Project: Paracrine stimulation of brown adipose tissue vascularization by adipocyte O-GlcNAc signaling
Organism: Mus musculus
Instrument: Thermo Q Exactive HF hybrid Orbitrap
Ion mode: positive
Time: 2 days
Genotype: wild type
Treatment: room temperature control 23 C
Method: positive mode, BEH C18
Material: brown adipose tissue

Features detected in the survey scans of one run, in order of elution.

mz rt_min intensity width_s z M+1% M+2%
142.0265 0.65 2.9e6 4 - - -
376.0511 0.65 1.9e6 3 - - -
539.0227 0.65 1.9e6 2 - - -
773.0767 0.65 1.9e6 2 - - -
501.0665 0.65 1.8e6 3 - - -
160.0971 0.65 1.5e6 2 - - -
181.0708 0.65 1.4e6 6 - - -
118.0613 0.65 1.4e6 3 - - -
101.0711 0.65 1.3e6 3 - - -
481.0943 0.65 1.2e6 2 - - -
626.0806 0.65 9.6e5 3 - - -
198.0528 0.65 9.6e5 3 - - -
276.1077 0.65 9.4e5 3 - - -
147.0731 0.65 8.4e5 3 - - -
522.1211 0.65 8.3e5 2 - - -
81.0336 0.65 8.1e5 6 - - -
267.0409 0.65 7.5e5 3 - - -
220.0817 0.65 7.1e5 3 - - -
465.0992 0.65 7.0e5 2 - - -
108.0115 0.65 6.3e5 6 - - -
517.0715 0.65 5.7e5 3 - - -
591.1072 0.65 5.7e5 3 - - -
310.0566 0.65 5.2e5 3 - - -
541.0191 0.65 4.7e5 2 - - -
664.0367 0.65 4.1e5 2 - - -
204.0981 0.65 4.0e5 2 - - -
124.9998 0.65 3.5e5 2 - - -
186.0165 0.65 3.4e5 3 - - -
429.9704 0.65 3.1e5 3 - - -
789.0502 0.65 3.0e5 2 - - -
74.0601 0.66 4.0e6 3 - - -
245.0802 0.66 3.4e6 2 - - -
288.0746 0.66 2.7e6 4 - - -
523.1052 0.66 2.5e6 3 - - -
116.0343 0.66 2.0e6 2 - - -
235.0418 0.66 1.1e6 3 - - -
109.0285 0.66 1.1e6 6 - - -
270.1184 0.66 8.5e5 2 - - -
198.0975 0.66 8.2e5 8 - - -
495.1101 0.66 8.1e5 2 - - -
210.9598 0.66 7.9e5 3 - - -
259.1071 0.66 7.7e5 2 - - -
170.0425 0.66 7.3e5 3 - - -
335.1349 0.66 6.2e5 2 - - -
92.0165 0.66 6.1e5 3 - - -
378.1157 0.66 5.8e5 3 - - -
485.0714 0.66 5.7e5 2 - - -
466.0926 0.66 5.5e5 2 - - -
306.0851 0.66 5.3e5 3 - - -
413.0894 0.66 4.6e5 2 - - -
303.9479 0.66 3.8e5 7 - - -
192.1232 0.67 5.1e6 3 1 10 -
259.0594 0.67 4.2e6 4 1 5 -
88.0394 0.67 3.2e6 6 - - -
273.0750 0.67 2.6e6 3 - - -
166.0534 0.67 2.5e6 3 - - -
309.1290 0.67 2.4e6 2 - - -
156.0423 0.67 1.7e6 3 - - -
252.1078 0.67 1.7e6 3 - - -
118.0889 0.67 1.3e6 2 - - -
150.0648 0.67 1.3e6 3 - - -
509.0894 0.67 1.3e6 4 - - -
219.1704 0.67 1.3e6 3 - - -
270.0641 0.67 1.3e6 4 - - -
118.0839 0.67 1.2e6 7 - - -
309.2019 0.67 1.1e6 2 - - -
234.0972 0.67 1.1e6 3 - - -
74.0237 0.67 8.9e5 6 - - -
127.0391 0.67 8.7e5 6 - - -
435.1281 0.67 7.2e5 2 - - -
177.0872 0.67 7.1e5 2 - - -
174.1126 0.67 7.0e5 3 - - -
149.0576 0.67 6.7e5 3 - - -
127.0215 0.67 5.1e5 4 - - -
489.1151 0.68 1.7e6 3 - - -
389.1794 0.68 1.6e6 2 - - -
148.0641 0.68 9.1e5 2 - - -
272.0799 0.68 8.9e5 3 - - -
264.1077 0.68 6.3e5 2 - - -
118.0828 0.68 6.1e5 3 - - -
634.1032 0.68 6.1e5 2 - - -
272.1062 0.68 5.5e5 3 - - -
129.0659 0.68 5.3e5 3 - - -
276.1552 0.68 4.1e5 3 - - -
130.0535 0.68 3.9e5 3 - - -
156.0268 0.68 3.7e5 6 - - -
191.0664 0.68 3.0e5 6 - - -
282.1186 0.68 2.4e6 3 - - -
191.1028 0.68 1.7e6 3 - - -
170.0327 0.68 1.5e6 2 - - -
310.1131 0.68 1.5e6 3 - - -
154.0588 0.68 1.2e6 2 - - -
245.0609 0.68 8.8e5 3 - - -
262.1034 0.68 5.8e5 3 - - -
87.0792 0.68 5.3e5 3 - - -
371.1480 0.68 5.1e5 4 - - -
159.0514 0.68 4.7e5 3 - - -
141.9993 0.68 3.8e5 3 - - -
266.1234 0.68 3.8e5 2 - - -
235.0925 0.68 2.9e5 5 - - -
